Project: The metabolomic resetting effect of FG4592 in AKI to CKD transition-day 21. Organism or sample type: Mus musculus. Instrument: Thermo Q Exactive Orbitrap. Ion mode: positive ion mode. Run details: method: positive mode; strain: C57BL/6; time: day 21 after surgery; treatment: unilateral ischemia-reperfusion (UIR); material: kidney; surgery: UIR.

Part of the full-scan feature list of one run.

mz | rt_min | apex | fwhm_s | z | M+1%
101.1 | 10.97 | 2.0e6 | 23 | - | -
136.1 | 10.97 | 1.1e6 | 26 | - | -
128.1 | 10.97 | 1.0e6 | 20 | - | -
315.1 | 10.97 | 8.8e5 | 6 | - | -
256.3 | 10.97 | 5.6e5 | 9 | - | -
129.1 | 10.97 | 3.4e5 | 8 | - | -
123.1 | 10.99 | 1.1e6 | 8 | - | -
393.2 | 10.99 | 1.1e6 | 11 | - | -
127.1 | 10.99 | 6.1e5 | 9 | - | -
128.1 | 10.99 | 3.2e5 | 11 | - | -
152.1 | 10.99 | 3.0e5 | 14 | - | -
118.1 | 11.02 | 4.0e6 | 21 | - | -
101.1 | 11.02 | 8.2e5 | 25 | - | -
107.1 | 11.02 | 5.1e5 | 20 | - | -
765.4 | 11.02 | 2.6e5 | 6 | - | -
423.3 | 11.05 | 7.7e5 | 6 | - | -
194.1 | 11.05 | 6.9e5 | 21 | 1 | 15
151.1 | 11.05 | 6.3e5 | 58 | - | -
200.2 | 11.05 | 4.4e5 | 9 | - | -
699.3 | 11.05 | 3.4e5 | 9 | - | -
206.1 | 11.05 | 2.8e5 | 24 | - | -
153.0 | 11.05 | 2.6e5 | 288 | - | -
222.1 | 11.05 | 2.4e5 | 9 | - | -
125.1 | 11.05 | 2.0e5 | 11 | - | -
335.2 | 11.07 | 1.2e6 | 6 | - | -
140.1 | 11.07 | 6.8e5 | 79 | - | -
317.2 | 11.07 | 6.1e5 | 6 | 1 | 23
232.1 | 11.07 | 5.2e5 | 9 | - | -
190.1 | 11.07 | 3.3e5 | 9 | - | -
237.2 | 11.07 | 2.9e5 | 47 | - | -
219.2 | 11.07 | 2.2e5 | 9 | - | -
137.1 | 11.07 | 2.0e5 | 14 | - | -
144.1 | 11.10 | 1.2e6 | 21 | - | -
114.1 | 11.10 | 5.4e5 | 29 | - | -
223.1 | 11.10 | 5.2e5 | 188 | - | -
121.0 | 11.10 | 3.6e5 | 31 | - | -
257.2 | 11.10 | 2.9e5 | 8 | - | -
119.1 | 11.10 | 2.9e5 | 81 | - | -
169.1 | 11.10 | 2.1e5 | 15 | - | -
123.1 | 11.12 | 1.2e6 | 24 | - | -
94.0 | 11.12 | 5.1e5 | 215 | - | -
212.1 | 11.12 | 3.4e5 | 5 | 1 | 20
174.1 | 11.12 | 3.3e5 | 37 | - | -
139.0 | 11.12 | 2.4e5 | 20 | - | -
136.1 | 11.15 | 1.0e6 | 15 | - | -
160.1 | 11.15 | 6.5e5 | 8 | - | -
178.1 | 11.15 | 4.4e5 | 5 | - | -
111.1 | 11.15 | 4.2e5 | 9 | - | -
114.1 | 11.15 | 4.1e5 | 6 | - | -
193.1 | 11.15 | 3.8e5 | 11 | - | -
295.2 | 11.15 | 3.8e5 | 5 | - | -
121.0 | 11.15 | 3.0e5 | 6 | - | -
132.1 | 11.17 | 2.9e6 | 9 | - | -
144.1 | 11.17 | 1.2e6 | 5 | - | -
216.2 | 11.17 | 9.2e5 | 5 | - | -
130.1 | 11.17 | 6.3e5 | 29 | - | -
138.1 | 11.17 | 5.7e5 | 89 | - | -
141.1 | 11.17 | 4.6e5 | 15 | - | -
198.2 | 11.17 | 2.8e5 | 6 | - | -
110.1 | 11.17 | 2.2e5 | 95 | - | -
152.1 | 11.17 | 2.1e5 | 9 | - | -
171.1 | 11.20 | 2.2e6 | 12 | - | -
128.1 | 11.20 | 9.2e5 | 12 | - | -
101.1 | 11.20 | 9.0e5 | 12 | - | -
127.1 | 11.20 | 5.6e5 | 9 | - | -
132.1 | 11.20 | 4.2e5 | 15 | - | -
129.1 | 11.20 | 3.2e5 | 6 | - | -
123.0 | 11.20 | 2.6e5 | 178 | - | -
116.1 | 11.23 | 1.9e6 | 9 | - | -
113.0 | 11.23 | 1.5e6 | 8 | - | -
331.2 | 11.23 | 1.3e6 | 6 | 1 | 25
248.2 | 11.23 | 1.3e6 | 6 | - | -
166.1 | 11.23 | 9.6e5 | 8 | - | -
187.1 | 11.23 | 3.5e5 | 29 | - | -
128.1 | 11.23 | 3.4e5 | 12 | - | -
228.2 | 11.23 | 3.3e5 | 15 | - | -
185.1 | 11.23 | 2.7e5 | 8 | - | -
392.3 | 11.23 | 2.6e5 | 106 | - | -
230.2 | 11.23 | 2.1e5 | 8 | - | -
141.1 | 11.25 | 3.9e5 | 9 | - | -
90.5 | 11.25 | 3.6e5 | 102 | - | -
316.3 | 11.25 | 2.8e5 | 23 | - | -
340.2 | 11.25 | 2.7e5 | 11 | - | -
206.1 | 11.25 | 2.6e5 | 11 | - | -
164.1 | 11.25 | 2.1e5 | 32 | - | -
202.2 | 11.28 | 2.9e6 | 6 | - | -
290.3 | 11.28 | 5.7e5 | 9 | - | -
144.1 | 11.28 | 5.4e5 | 14 | - | -
130.2 | 11.28 | 2.0e5 | 9 | - | -
144.1 | 11.30 | 1.0e6 | 9 | - | -
136.0 | 11.30 | 7.5e5 | 64 | - | -
158.1 | 11.30 | 4.6e5 | 20 | - | -
111.1 | 11.30 | 4.5e5 | 8 | - | -
257.3 | 11.30 | 2.2e5 | 18 | - | -
312.2 | 11.33 | 2.1e6 | 5 | - | -
159.1 | 11.33 | 5.3e5 | 5 | - | -
156.1 | 11.33 | 3.6e5 | 14 | - | -
132.1 | 11.35 | 3.0e6 | 11 | 1 | 8
114.1 | 11.35 | 1.5e6 | 17 | 1 | 8
112.0 | 11.35 | 1.1e6 | 27 | - | -
169.1 | 11.35 | 4.4e5 | 6 | - | -
777.4 | 11.35 | 2.1e5 | 12 | - | -
205.1 | 11.38 | 2.1e6 | 76 | - | -
136.1 | 11.38 | 1.0e6 | 8 | 1 | 17
144.1 | 11.38 | 5.8e5 | 15 | - | -
199.2 | 11.38 | 5.3e5 | 32 | - | -
128.1 | 11.38 | 3.3e5 | 8 | - | -
186.1 | 11.38 | 3.0e5 | 53 | - | -
178.1 | 11.38 | 2.5e5 | 9 | - | -
335.2 | 11.38 | 2.1e5 | 6 | - | -
171.1 | 11.40 | 2.1e6 | 11 | - | -
220.2 | 11.43 | 3.0e6 | 11 | 1 | 8
306.2 | 11.43 | 1.3e6 | 6 | - | -
356.3 | 11.43 | 9.0e5 | 8 | - | -
167.1 | 11.43 | 2.8e5 | 218 | - | -
471.4 | 11.43 | 2.6e5 | 8 | - | -
257.3 | 11.43 | 2.3e5 | 8 | - | -
203.1 | 11.43 | 2.1e5 | 8 | - | -
147.1 | 11.43 | 2.0e5 | 8 | - | -
110.1 | 11.43 | 2.0e5 | 24 | - | -
378.3 | 11.45 | 1.2e6 | 6 | - | -
286.2 | 11.45 | 8.3e5 | 6 | - | -
371.2 | 11.45 | 4.9e5 | 5 | - | -
111.1 | 11.45 | 4.5e5 | 18 | - | -
101.1 | 11.48 | 2.0e6 | 11 | - | -
312.2 | 11.48 | 1.2e6 | 6 | - | -
144.1 | 11.48 | 1.1e6 | 12 | - | -
136.1 | 11.48 | 1.0e6 | 12 | - | -
155.1 | 11.48 | 9.8e5 | 8 | - | -
128.1 | 11.48 | 9.2e5 | 8 | - | -
224.1 | 11.48 | 5.8e5 | 12 | - | -
228.1 | 11.48 | 3.2e5 | 6 | - | -
90.1 | 11.50 | 1.3e6 | 162 | - | -
114.1 | 11.50 | 4.9e5 | 23 | - | -
353.2 | 11.50 | 4.4e5 | 14 | - | -
191.1 | 11.50 | 2.9e5 | 6 | - | -
317.2 | 11.50 | 2.5e5 | 11 | - | -
106.0 | 11.50 | 2.2e5 | 267 | - | -
183.1 | 11.50 | 2.0e5 | 20 | - | -
118.1 | 11.53 | 3.9e6 | 12 | - | -
132.1 | 11.53 | 3.4e6 | 9 | 1 | 8
128.1 | 11.53 | 9.9e5 | 11 | - | -
194.1 | 11.53 | 7.0e5 | 29 | - | -
181.0 | 11.53 | 4.9e5 | 44 | - | -
110.5 | 11.53 | 4.2e5 | 39 | - | -
90.1 | 11.53 | 4.1e5 | 107 | - | -
128.1 | 11.53 | 3.5e5 | 11 | - | -
187.1 | 11.53 | 3.3e5 | 23 | - | -
152.1 | 11.53 | 2.4e5 | 20 | - | -
114.1 | 11.55 | 1.3e6 | 8 | 1 | 11
144.1 | 11.55 | 1.2e6 | 8 | - | -
144.1 | 11.55 | 5.8e5 | 8 | - | -
141.1 | 11.55 | 4.6e5 | 14 | - | -
393.2 | 11.55 | 3.6e5 | 17 | 1 | 30
304.3 | 11.55 | 2.1e5 | 6 | - | -
114.1 | 11.58 | 1.3e6 | 6 | - | -
158.1 | 11.58 | 4.8e5 | 26 | - | -
132.1 | 11.58 | 4.5e5 | 11 | - | -
129.1 | 11.58 | 3.8e5 | 12 | - | -
179.1 | 11.58 | 2.7e5 | 92 | - | -
172.1 | 11.58 | 2.6e5 | 17 | - | -
299.1 | 11.58 | 2.5e5 | 48 | - | -
140.1 | 11.60 | 8.1e5 | 20 | - | -
151.1 | 11.60 | 5.7e5 | 35 | - | -
107.1 | 11.60 | 4.9e5 | 57 | - | -
271.1 | 11.60 | 4.0e5 | 5 | - | -
127.1 | 11.63 | 6.1e5 | 6 | - | -
141.1 | 11.63 | 4.8e5 | 7 | - | -
132.1 | 11.63 | 4.5e5 | 6 | - | -
257.3 | 11.63 | 3.0e5 | 11 | - | -
152.1 | 11.63 | 2.1e5 | 27 | - | -
171.1 | 11.66 | 2.1e6 | 16 | - | -
123.1 | 11.66 | 1.0e6 | 7 | 1 | 10
194.1 | 11.66 | 5.8e5 | 36 | 1 | 18
181.0 | 11.66 | 4.9e5 | 6 | - | -
119.1 | 11.66 | 4.5e5 | 75 | 1 | 15
379.3 | 11.66 | 4.4e5 | 8 | - | -
174.1 | 11.66 | 3.2e5 | 38 | - | -
274.2 | 11.66 | 3.0e5 | 8 | - | -
206.1 | 11.68 | 3.0e5 | 23 | - | -
237.2 | 11.68 | 3.0e5 | 30 | - | -
524.4 | 11.68 | 2.5e5 | 9 | - | -
382.2 | 11.71 | 1.4e6 | 4 | - | -
104.1 | 11.71 | 1.1e6 | 24 | - | -
114.1 | 11.71 | 5.2e5 | 35 | - | -
324.1 | 11.71 | 4.7e5 | 6 | - | -
198.0 | 11.71 | 3.7e5 | 7 | - | -
128.1 | 11.71 | 3.3e5 | 12 | - | -
110.5 | 11.71 | 3.0e5 | 7 | - | -
297.3 | 11.71 | 2.6e5 | 21 | - | -
122.1 | 11.71 | 2.3e5 | 71 | - | -
142.1 | 11.71 | 2.0e5 | 42 | - | -
144.1 | 11.73 | 2.5e6 | 7 | 1 | 9
114.1 | 11.73 | 1.4e6 | 10 | - | -
267.2 | 11.73 | 1.2e6 | 6 | - | -
123.1 | 11.73 | 1.2e6 | 4 | - | -
198.2 | 11.73 | 1.2e6 | 6 | - | -
289.2 | 11.73 | 5.3e5 | 6 | - | -
129.1 | 11.73 | 3.5e5 | 9 | - | -
282.2 | 11.73 | 2.9e5 | 6 | - | -
185.1 | 11.73 | 2.4e5 | 41 | - | -
169.1 | 11.73 | 2.2e5 | 19 | - | -
163.1 | 11.73 | 2.2e5 | 44 | - | -
209.1 | 11.73 | 2.2e5 | 9 | - | -
132.1 | 11.75 | 4.3e5 | 12 | - | -
128.1 | 11.75 | 3.5e5 | 10 | - | -
112.5 | 11.75 | 2.0e5 | 35 | - | -
316.2 | 11.78 | 8.0e5 | 18 | 1 | 15
171.1 | 11.78 | 7.5e5 | 7 | - | -
257.3 | 11.78 | 5.8e5 | 9 | - | -
156.0 | 11.78 | 4.7e5 | 42 | - | -
187.1 | 11.78 | 3.0e5 | 17 | - | -
524.4 | 11.78 | 2.7e5 | 6 | - | -
132.1 | 11.80 | 3.1e6 | 13 | - | -
111.1 | 11.80 | 5.1e5 | 24 | - | -
119.1 | 11.80 | 2.9e5 | 35 | - | -
181.1 | 11.80 | 2.0e5 | 12 | - | -
496.3 | 11.83 | 2.8e6 | 59 | 1 | 26
207.1 | 11.83 | 1.0e6 | 6 | - | -
130.1 | 11.83 | 6.2e5 | 23 | - | -
184.1 | 11.83 | 3.2e5 | 7 | - | -
100.1 | 11.83 | 2.9e5 | 45 | - | -
206.1 | 11.83 | 2.7e5 | 17 | - | -
237.2 | 11.83 | 2.5e5 | 9 | - | -
268.2 | 11.85 | 2.2e6 | 6 | - | -
337.2 | 11.85 | 1.3e6 | 6 | - | -
377.2 | 11.85 | 1.2e6 | 5 | - | -
301.2 | 11.85 | 8.6e5 | 5 | - | -
185.1 | 11.85 | 8.3e5 | 8 | - | -
280.2 | 11.85 | 5.4e5 | 6 | - | -
114.1 | 11.85 | 5.2e5 | 35 | - | -
518.3 | 11.85 | 3.4e5 | 36 | 1 | 28
267.2 | 11.85 | 3.3e5 | 8 | - | -
136.1 | 11.88 | 1.1e6 | 26 | - | -
156.1 | 11.88 | 5.7e5 | 26 | 1 | 19
285.3 | 11.88 | 3.4e5 | 29 | - | -
132.1 | 11.91 | 2.9e6 | 6 | - | -
166.1 | 11.91 | 1.8e6 | 59 | - | -
401.3 | 11.91 | 1.3e6 | 5 | 1 | 30
132.1 | 11.91 | 4.1e5 | 17 | - | -
212.1 | 11.91 | 3.5e5 | 6 | - | -
195.1 | 11.91 | 3.1e5 | 9 | - | -
526.3 | 11.91 | 2.8e5 | 11 | - | -
98.1 | 11.91 | 2.7e5 | 27 | - | -
125.1 | 11.91 | 2.6e5 | 57 | - | -
172.2 | 11.91 | 2.3e5 | 21 | - | -
485.3 | 11.93 | 3.7e6 | 6 | 1 | 33
467.3 | 11.93 | 3.6e6 | 6 | 1 | 32
697.3 | 11.93 | 3.0e6 | 6 | 1 | 37
427.3 | 11.93 | 1.5e6 | 9 | 1 | 22
843.4 | 11.93 | 1.1e6 | 6 | - | -
304.3 | 11.93 | 9.6e5 | 5 | - | -
807.4 | 11.93 | 8.9e5 | 5 | - | -
123.1 | 11.93 | 8.6e5 | 6 | - | -
316.3 | 11.93 | 8.4e5 | 14 | - | -
181.0 | 11.93 | 7.9e5 | 20 | - | -
763.4 | 11.93 | 7.5e5 | 5 | 1 | 33
617.4 | 11.93 | 5.5e5 | 5 | - | -
345.2 | 11.93 | 4.3e5 | 5 | - | -
232.2 | 11.93 | 4.0e5 | 12 | - | -
128.1 | 11.93 | 3.4e5 | 18 | - | -
387.3 | 11.93 | 3.1e5 | 9 | - | -
405.3 | 11.93 | 2.5e5 | 9 | - | -
119.1 | 11.93 | 2.5e5 | 20 | - | -
246.2 | 11.93 | 2.4e5 | 20 | - | -
272.2 | 11.93 | 2.2e5 | 9 | - | -
183.1 | 11.93 | 2.0e5 | 33 | - | -
102.1 | 11.96 | 2.2e6 | 11 | 1 | 6
284.3 | 11.96 | 2.1e6 | 32 | 1 | 20
393.2 | 11.96 | 4.2e5 | 6 | - | -
139.1 | 11.96 | 3.5e5 | 11 | - | -
246.2 | 11.98 | 2.3e6 | 12 | 1 | 11
171.1 | 11.98 | 2.1e6 | 20 | - | -
140.1 | 11.98 | 8.3e5 | 38 | - | -
299.1 | 11.98 | 8.2e5 | 4 | 1 | 23
236.2 | 11.98 | 7.0e5 | 9 | - | -
88.1 | 11.98 | 5.8e5 | 255 | - | -
224.1 | 11.98 | 4.5e5 | 11 | - | -
129.1 | 11.98 | 4.3e5 | 17 | - | -
141.1 | 11.98 | 4.3e5 | 11 | - | -
110.5 | 11.98 | 3.9e5 | 12 | - | -
212.1 | 11.98 | 3.6e5 | 9 | - | -
237.2 | 11.98 | 3.0e5 | 12 | - | -
277.1 | 11.98 | 3.0e5 | 5 | - | -
271.1 | 11.98 | 2.9e5 | 9 | - | -
163.0 | 12.01 | 4.0e6 | 6 | 1 | 10
137.0 | 12.01 | 2.1e6 | 24 | - | -
123.1 | 12.01 | 1.1e6 | 36 | - | -
136.1 | 12.01 | 1.1e6 | 14 | - | -
434.3 | 12.01 | 7.7e5 | 4 | - | -
114.1 | 12.01 | 5.4e5 | 6 | - | -
195.1 | 12.01 | 4.6e5 | 6 | - | -
427.3 | 12.03 | 1.6e6 | 4 | - | -
126.1 | 12.03 | 5.5e5 | 18 | - | -
151.1 | 12.03 | 5.3e5 | 7 | - | -
291.2 | 12.03 | 3.6e5 | 7 | - | -
146.1 | 12.03 | 2.8e5 | 6 | - | -
139.1 | 12.03 | 2.6e5 | 9 | - | -
219.2 | 12.03 | 2.0e5 | 11 | - | -
335.2 | 12.06 | 1.7e6 | 6 | 1 | 21
317.2 | 12.06 | 9.7e5 | 9 | - | -
257.3 | 12.06 | 9.5e5 | 17 | - | -
348.3 | 12.06 | 6.7e5 | 6 | 1 | 19
299.2 | 12.06 | 3.5e5 | 5 | - | -
206.1 | 12.06 | 2.6e5 | 8 | - | -
119.1 | 12.06 | 2.6e5 | 21 | - | -
155.0 | 12.08 | 3.0e6 | 11 | 1 | 12
385.3 | 12.08 | 1.7e6 | 19 | 1 | 21
123.1 | 12.08 | 1.0e6 | 8 | - | -
130.1 | 12.08 | 5.8e5 | 6 | - | -
146.1 | 12.08 | 4.4e5 | 8 | - | -
233.1 | 12.08 | 3.5e5 | 9 | - | -
174.1 | 12.08 | 2.9e5 | 50 | - | -
99.1 | 12.08 | 2.1e5 | 9 | - | -
128.1 | 12.11 | 8.0e5 | 8 | - | -
285.3 | 12.11 | 4.7e5 | 6 | - | -
353.2 | 12.11 | 4.6e5 | 8 | - | -
300.3 | 12.11 | 4.3e5 | 6 | - | -
111.1 | 12.11 | 4.2e5 | 14 | - | -
255.1 | 12.11 | 3.9e5 | 8 | - | -
187.1 | 12.11 | 3.1e5 | 9 | - | -
390.1 | 12.11 | 3.1e5 | 8 | - | -
120.1 | 12.13 | 4.3e5 | 44 | - | -
186.1 | 12.13 | 3.0e5 | 27 | - | -
318.3 | 12.16 | 3.5e6 | 6 | - | -
190.0 | 12.16 | 2.9e6 | 191 | - | -
297.3 | 12.16 | 7.6e5 | 32 | 1 | 26
151.1 | 12.16 | 5.7e5 | 19 | - | -
406.4 | 12.16 | 4.7e5 | 6 | - | -
132.1 | 12.16 | 4.3e5 | 12 | - | -
466.3 | 12.16 | 3.1e5 | 8 | 1 | 50
132.0 | 12.16 | 2.9e5 | 17 | - | -
284.3 | 12.18 | 2.6e6 | 31 | 1 | 19
171.1 | 12.18 | 1.9e6 | 13 | 1 | 7
339.2 | 12.18 | 1.4e6 | 15 | - | -
351.2 | 12.18 | 5.2e5 | 6 | - | -
119.1 | 12.18 | 2.5e5 | 12 | - | -
167.0 | 12.18 | 2.4e5 | 11 | - | -
167.1 | 12.18 | 2.0e5 | 77 | - | -
155.0 | 12.21 | 3.5e6 | 18 | - | -
142.0 | 12.21 | 1.1e6 | 35 | - | -
438.3 | 12.21 | 7.0e5 | 74 | - | -
199.2 | 12.21 | 5.0e5 | 39 | - | -
194.1 | 12.21 | 4.6e5 | 19 | - | -
485.3 | 12.23 | 1.4e6 | 12 | - | -
90.5 | 12.23 | 7.1e5 | 26 | - | -
169.1 | 12.23 | 2.3e5 | 18 | - | -
112.0 | 12.26 | 3.8e6 | 30 | - | -
118.1 | 12.26 | 3.4e6 | 21 | - | -
448.3 | 12.26 | 2.8e6 | 6 | 1 | 25
205.1 | 12.26 | 2.1e6 | 25 | 1 | 14
101.1 | 12.26 | 2.0e6 | 32 | - | -
524.4 | 12.26 | 7.2e5 | 30 | - | -
114.1 | 12.26 | 5.5e5 | 42 | - | -
89.5 | 12.26 | 4.1e5 | 185 | - | -
498.3 | 12.26 | 3.2e5 | 30 | - | -
237.2 | 12.26 | 3.1e5 | 15 | - | -
557.4 | 12.26 | 3.1e5 | 12 | - | -
340.3 | 12.28 | 3.5e6 | 6 | 1 | 18
296.3 | 12.28 | 3.5e6 | 4 | 1 | 27
132.1 | 12.28 | 3.2e6 | 6 | - | -
102.1 | 12.28 | 2.4e6 | 21 | - | -
113.0 | 12.28 | 2.3e6 | 59 | - | -
101.1 | 12.28 | 1.8e6 | 41 | - | -
526.3 | 12.28 | 1.3e6 | 13 | - | -
144.1 | 12.28 | 1.3e6 | 45 | - | -
128.1 | 12.28 | 1.1e6 | 10 | - | -
127.0 | 12.28 | 9.1e5 | 193 | - | -
277.3 | 12.28 | 7.2e5 | 6 | - | -
780.6 | 12.28 | 6.9e5 | 12 | - | -
110.5 | 12.28 | 6.6e5 | 18 | - | -
146.1 | 12.28 | 5.5e5 | 7 | 1 | 18
158.1 | 12.28 | 5.4e5 | 62 | - | -
130.1 | 12.28 | 4.9e5 | 25 | - | -
112.5 | 12.28 | 3.7e5 | 25 | - | -
154.0 | 12.28 | 3.7e5 | 139 | - | -
181.1 | 12.28 | 3.7e5 | 19 | - | -
317.3 | 12.28 | 3.5e5 | 10 | - | -
154.1 | 12.28 | 3.4e5 | 15 | - | -
341.3 | 12.31 | 3.2e6 | 4 | 1 | 23
116.1 | 12.31 | 3.1e6 | 68 | - | -
166.1 | 12.31 | 1.7e6 | 7 | - | -
391.3 | 12.31 | 8.6e5 | 16 | - | -
599.5 | 12.31 | 8.3e5 | 7 | - | -
150.1 | 12.31 | 7.7e5 | 9 | - | -
356.3 | 12.31 | 5.5e5 | 9 | - | -
112.0 | 12.33 | 3.7e6 | 7 | - | -
113.0 | 12.33 | 1.9e6 | 10 | - | -
156.1 | 12.33 | 1.2e6 | 27 | - | -
136.1 | 12.33 | 1.1e6 | 22 | - | -
338.2 | 12.33 | 6.7e5 | 9 | - | -
111.1 | 12.33 | 5.5e5 | 24 | - | -
186.2 | 12.33 | 4.7e5 | 9 | - | -
98.1 | 12.33 | 3.8e5 | 12 | - | -
144.1 | 12.36 | 1.2e6 | 6 | - | -
120.1 | 12.36 | 1.1e6 | 173 | - | -
318.3 | 12.36 | 1.0e6 | 9 | - | -
469.3 | 12.36 | 8.9e5 | 9 | - | -
290.3 | 12.36 | 7.0e5 | 6 | - | -
129.1 | 12.36 | 4.5e5 | 36 | - | -
